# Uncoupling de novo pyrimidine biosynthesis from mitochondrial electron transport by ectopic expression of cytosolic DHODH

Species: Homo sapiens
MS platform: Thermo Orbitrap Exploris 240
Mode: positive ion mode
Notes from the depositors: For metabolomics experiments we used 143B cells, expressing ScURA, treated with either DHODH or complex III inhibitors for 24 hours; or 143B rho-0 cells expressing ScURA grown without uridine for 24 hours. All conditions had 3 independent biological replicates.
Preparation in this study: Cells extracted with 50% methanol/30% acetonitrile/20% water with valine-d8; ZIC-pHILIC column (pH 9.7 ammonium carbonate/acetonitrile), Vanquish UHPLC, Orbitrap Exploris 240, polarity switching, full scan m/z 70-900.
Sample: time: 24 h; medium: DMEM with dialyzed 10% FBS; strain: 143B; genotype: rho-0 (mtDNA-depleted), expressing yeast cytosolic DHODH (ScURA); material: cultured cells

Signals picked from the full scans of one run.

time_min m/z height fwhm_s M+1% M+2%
1.41 199.169 2.2e5 16 - -
1.41 228.232 2.0e5 7 - -
1.41 223.133 2.0e5 9 - -
1.41 452.278 2.0e5 9 - -
1.43 523.359 8.8e5 18 - -
1.43 228.196 7.8e5 14 - -
1.43 316.285 7.3e5 17 - -
1.43 312.253 6.4e5 18 27 -
1.43 476.307 6.1e5 11 - -
1.43 343.259 6.1e5 7 - -
1.43 249.185 5.5e5 17 - -
1.43 315.175 5.3e5 25 - -
1.43 267.195 4.8e5 17 - -
1.43 225.149 4.7e5 14 - -
1.43 482.324 4.7e5 21 - -
1.43 390.198 4.5e5 7 - -
1.43 564.359 4.2e5 13 - -
1.43 224.186 3.7e5 8 - -
1.43 520.332 3.7e5 14 - -
1.43 245.175 3.0e5 6 - -
1.43 181.122 3.0e5 14 - -
1.43 253.180 2.9e5 16 - -
1.43 652.412 2.9e5 13 - -
1.43 73.065 2.8e5 8 - -
1.43 200.165 2.7e5 14 - -
1.43 235.169 2.6e5 14 - -
1.43 414.249 2.4e5 7 - -
1.43 256.191 2.3e5 10 - -
1.43 509.380 2.2e5 17 - -
1.43 212.201 2.2e5 8 - -
1.43 213.112 2.2e5 10 - -
1.43 286.201 2.2e5 9 - -
1.43 237.185 2.1e5 13 - -
1.43 284.186 2.1e5 11 - -
1.43 269.248 1.8e5 5 - -
1.43 221.154 1.8e5 7 - -
1.43 209.117 1.6e5 9 - -
1.43 267.159 1.5e5 5 - -
1.44 239.128 1.0e6 11 - -
1.44 198.185 8.5e5 7 - -
1.44 180.175 6.2e5 7 - -
1.44 172.170 6.2e5 12 - -
1.44 245.186 5.2e5 8 - -
1.44 286.238 4.2e5 10 - -
1.44 386.254 3.4e5 20 - -
1.44 468.308 3.1e5 14 - -
1.44 279.170 2.8e5 6 - -
1.44 191.143 2.2e5 8 - -
1.46 289.249 1.0e6 7 - -
1.46 260.186 9.1e5 10 - -
1.46 163.133 9.1e5 8 - -
1.46 432.281 7.4e5 11 - -
1.46 211.133 3.7e5 15 - -
1.46 181.159 2.8e5 13 - -
1.46 207.138 2.8e5 11 - -
1.46 343.133 2.6e5 17 - -
1.46 332.280 2.5e5 12 - -
1.46 229.143 2.0e5 8 - -
1.46 163.148 1.8e5 4 - -
1.47 388.254 1.0e6 9 21 -
1.47 358.223 7.9e5 11 - -
1.47 272.258 6.8e5 14 - -
1.47 227.164 5.6e5 10 - -
1.47 186.149 4.0e5 10 - -
1.47 208.170 4.0e5 20 - -
1.47 224.128 3.0e5 9 - -
1.47 506.317 2.6e5 8 - -
1.47 169.122 2.6e5 11 - -
1.47 217.107 2.4e5 16 - -
1.47 191.128 1.9e5 5 - -
1.47 254.175 1.4e5 5 - -
1.49 257.222 1.0e6 9 - -
1.49 371.327 8.8e5 13 - -
1.49 329.244 5.4e5 9 - -
1.49 272.222 4.2e5 15 - -
1.49 216.196 3.7e5 7 - -
1.49 171.102 3.7e5 15 - -
1.49 288.253 2.2e5 16 - -
1.49 123.080 2.0e5 10 - -
1.49 107.070 1.8e5 14 - -
1.51 183.102 7.8e5 7 - -
1.51 287.197 7.8e5 6 - -
1.51 179.128 6.2e5 6 - -
1.51 184.170 5.5e5 6 - -
1.51 275.233 4.6e5 4 - -
1.51 362.254 4.3e5 6 - -
1.51 462.291 4.3e5 6 - -
1.51 494.324 3.9e5 17 - -
1.51 166.159 3.6e5 4 - -
1.51 197.117 3.3e5 20 - -
1.51 117.091 2.9e5 8 - -
1.51 327.202 2.6e5 6 - -
1.51 376.183 2.6e5 6 - -
1.51 240.232 2.0e5 6 - -
1.51 196.170 1.7e5 9 - -
1.52 193.144 1.0e6 5 - -
1.52 243.207 9.1e5 6 - -
1.52 231.170 7.8e5 6 - -
1.52 180.102 7.3e5 9 - -
1.52 228.159 6.5e5 11 - -
